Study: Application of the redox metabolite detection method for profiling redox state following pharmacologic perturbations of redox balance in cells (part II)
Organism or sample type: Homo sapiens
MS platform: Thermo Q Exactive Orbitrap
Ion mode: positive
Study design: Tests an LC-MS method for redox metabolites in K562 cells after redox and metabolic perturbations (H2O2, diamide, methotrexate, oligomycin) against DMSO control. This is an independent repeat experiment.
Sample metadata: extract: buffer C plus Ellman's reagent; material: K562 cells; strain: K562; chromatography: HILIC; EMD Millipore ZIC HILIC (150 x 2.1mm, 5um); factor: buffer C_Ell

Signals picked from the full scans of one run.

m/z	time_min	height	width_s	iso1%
692.557	3.72	1.2e5	9	-
147.092	3.72	1.1e5	11	-
179.107	3.72	1.0e5	11	-
775.602	3.72	1.0e5	11	-
176.070	3.72	1.0e5	11	-
118.501	3.72	9.9e4	19	-
357.088	3.72	8.9e4	9	-
76.356	3.72	8.5e4	17	-
532.014	3.75	7.5e5	26	32
199.027	3.75	5.2e5	19	-
412.935	3.75	3.2e5	26	-
201.024	3.75	2.2e5	11	-
125.071	3.75	1.5e5	17	-
664.460	3.75	1.5e5	23	-
445.735	3.75	1.2e5	9	-
251.185	3.75	9.5e4	8	-
145.170	3.75	8.7e4	15	-
215.139	3.75	8.1e4	11	-
468.903	3.79	6.3e5	26	-
190.107	3.79	4.2e5	87	-
428.951	3.79	3.8e5	26	-
143.081	3.79	3.7e5	15	-
536.165	3.79	2.8e5	127	-
171.138	3.79	2.0e5	105	-
252.997	3.79	2.0e5	8	-
523.955	3.79	1.6e5	17	-
481.211	3.79	1.5e5	28	-
131.034	3.79	1.4e5	11	-
277.143	3.79	1.2e5	19	-
116.071	3.79	1.1e5	19	-
128.071	3.79	8.4e4	17	-
97.101	3.79	7.8e4	17	-
449.969	3.82	9.9e5	28	20
338.104	3.82	5.8e5	30	-
313.175	3.82	2.0e5	51	-
630.048	3.82	1.7e5	11	-
438.378	3.82	1.3e5	21	-
705.582	3.82	7.6e4	8	-
197.128	3.86	4.6e5	19	-
411.943	3.86	3.8e5	28	-
157.170	3.86	3.1e5	66	-
184.073	3.86	1.5e5	19	-
83.775	3.86	9.7e4	28	-
403.304	3.86	7.9e4	8	-
669.203	3.86	7.5e4	15	-
76.356	3.86	7.3e4	15	-
782.567	3.86	6.1e4	8	-
688.217	3.90	8.5e5	73	-
214.091	3.90	3.8e5	103	-
254.102	3.90	1.6e5	13	-
100.112	3.90	1.1e5	21	-
812.613	3.90	1.1e5	19	-
264.144	3.90	9.3e4	11	-
219.195	3.90	8.1e4	8	-
268.103	3.93	3.0e5	15	-
841.948	3.93	2.6e5	15	-
440.267	3.93	1.8e5	64	-
219.174	3.93	1.5e5	17	-
235.169	3.93	1.0e5	28	-
227.175	3.93	9.5e4	8	-
198.132	3.93	8.3e4	8	-
400.242	3.93	8.1e4	21	-
90.658	3.93	6.5e4	11	-
435.939	3.97	2.5e5	21	-
227.102	3.97	2.4e5	30	-
90.547	3.97	1.7e5	49	-
488.357	3.97	1.3e5	25	-
74.060	3.97	1.1e5	11	-
179.107	3.97	9.7e4	11	-
436.932	4.00	2.5e5	23	-
257.113	4.00	2.3e5	15	-
240.142	4.00	1.7e5	42	-
180.087	4.00	1.5e5	28	-
251.077	4.04	5.6e5	17	-
421.959	4.04	1.7e5	23	-
119.085	4.04	1.5e5	34	-
172.060	4.04	1.4e5	19	-
245.149	4.04	9.2e4	8	-
102.091	4.04	5.9e4	11	-
137.046	4.07	5.9e5	17	-
383.216	4.07	1.0e5	8	-
285.133	4.07	9.8e4	30	-
162.112	4.07	8.0e4	8	-
112.050	4.11	3.8e5	19	-
447.347	4.11	1.6e5	19	-
90.546	4.11	1.5e5	28	-
258.108	4.14	3.9e5	15	-
158.117	4.14	2.0e5	11	-
491.982	4.18	3.7e5	34	-
809.559	4.18	1.4e5	8	-
412.860	4.21	1.7e5	8	-
351.010	4.21	1.5e5	13	-
103.751	4.21	1.1e5	15	-
215.102	4.25	2.8e5	17	-
252.997	4.25	1.1e5	8	-
91.054	4.25	1.0e5	8	-
414.107	4.28	3.1e5	8	-
186.076	4.28	2.4e5	13	-
336.023	4.32	9.2e5	85	-
414.058	4.32	4.1e5	15	-
298.114	4.32	2.0e5	15	-
444.031	4.36	1.1e6	42	-
414.227	4.36	7.2e5	8	-
364.989	4.36	2.6e5	17	-
433.329	4.36	2.0e5	8	-
146.117	4.36	2.0e5	15	-
326.145	4.39	3.1e5	15	-
180.065	4.39	2.7e5	25	-
291.126	4.39	1.6e5	19	-
536.166	4.43	2.8e5	11	-
789.617	4.46	2.5e5	13	-
103.751	4.50	1.2e5	11	-
220.128	4.53	4.1e5	11	-
166.072	4.53	3.8e5	13	-
115.063	4.53	3.7e5	13	-
89.997	4.64	4.4e5	34	-
90.108	4.64	2.2e5	13	-
103.751	4.64	1.9e5	13	-
184.097	4.67	1.1e6	21	-
103.500	4.67	8.9e5	38	-
90.055	4.67	4.6e5	21	-
221.115	4.67	4.4e5	19	-
89.995	4.67	3.7e5	32	-
351.010	4.67	3.4e5	40	-
350.986	4.67	3.2e5	17	-
415.160	4.67	3.2e5	8	-
91.054	4.71	7.0e5	8	-
229.154	4.74	8.6e5	19	-
227.084	4.74	6.8e5	15	-
215.139	4.74	6.2e5	15	-
426.205	4.74	5.3e5	11	-
307.111	4.74	4.2e5	11	-
364.989	4.74	3.3e5	32	-
367.005	4.74	2.9e5	40	-
398.174	4.74	2.6e5	8	-
263.121	4.74	2.4e5	8	-
118.065	4.78	1.1e6	15	-
158.117	4.78	1.0e6	17	-
353.139	4.78	8.9e5	11	-
107.049	4.78	8.7e5	13	-
289.055	4.78	7.7e5	11	-
104.057	4.78	6.0e5	11	-
166.029	4.78	4.7e5	11	-
394.016	4.78	4.4e5	13	-
166.073	4.78	4.3e5	11	-
168.011	4.78	4.2e5	34	-
114.037	4.78	4.0e5	13	-
410.174	4.78	3.7e5	8	-
171.103	4.78	3.2e5	8	-
119.073	4.78	3.2e5	6	-
174.058	4.78	2.9e5	11	-
88.278	4.78	2.3e5	11	-
121.065	4.78	2.2e5	8	-
217.064	4.78	2.0e5	13	-
167.083	4.81	1.0e6	13	-
120.084	4.81	9.5e5	13	-
337.031	4.81	9.4e5	28	-
120.087	4.81	4.9e5	11	-
128.101	4.81	4.6e5	11	-
77.038	4.81	3.8e5	13	-
190.086	4.81	3.2e5	13	-
319.020	4.81	2.8e5	26	-
572.085	4.81	2.7e5	11	-
298.114	4.81	2.6e5	11	-
79.054	4.81	1.6e5	11	-
88.076	4.85	5.2e5	21	-
111.081	4.85	3.9e5	11	-
734.568	4.85	3.6e5	47	-
706.537	4.85	2.5e5	26	-
313.175	4.85	2.3e5	36	-
240.123	4.85	2.1e5	11	-
446.981	4.85	2.0e5	17	-
334.113	4.85	1.8e5	13	-
86.060	4.89	8.7e5	15	-
758.568	4.89	2.8e5	45	-
240.142	4.89	1.9e5	43	-
166.144	4.89	1.7e5	11	-
384.032	4.89	1.6e5	8	-
120.117	4.89	1.5e5	8	-
132.065	4.89	1.4e5	8	-
308.117	4.89	1.1e5	15	-
335.033	4.89	9.1e4	34	-
84.508	4.89	7.7e4	19	-
276.144	4.92	7.0e5	21	-
746.604	4.92	4.3e5	53	-
200.092	4.92	4.2e5	21	-
808.554	4.92	2.8e5	81	-
126.022	4.92	2.6e5	13	-
346.160	4.92	2.2e5	17	-
255.097	4.92	1.9e5	13	-
189.123	4.92	1.8e5	19	-
128.071	4.92	1.5e5	13	-
396.979	4.92	1.4e5	13	-
620.435	4.92	1.2e5	56	-
176.092	4.92	1.1e5	34	-
325.143	4.92	1.1e5	51	-
746.568	4.92	1.1e5	41	-
191.139	4.92	1.0e5	11	-
204.087	4.92	9.7e4	13	-
272.160	4.92	8.8e4	19	-
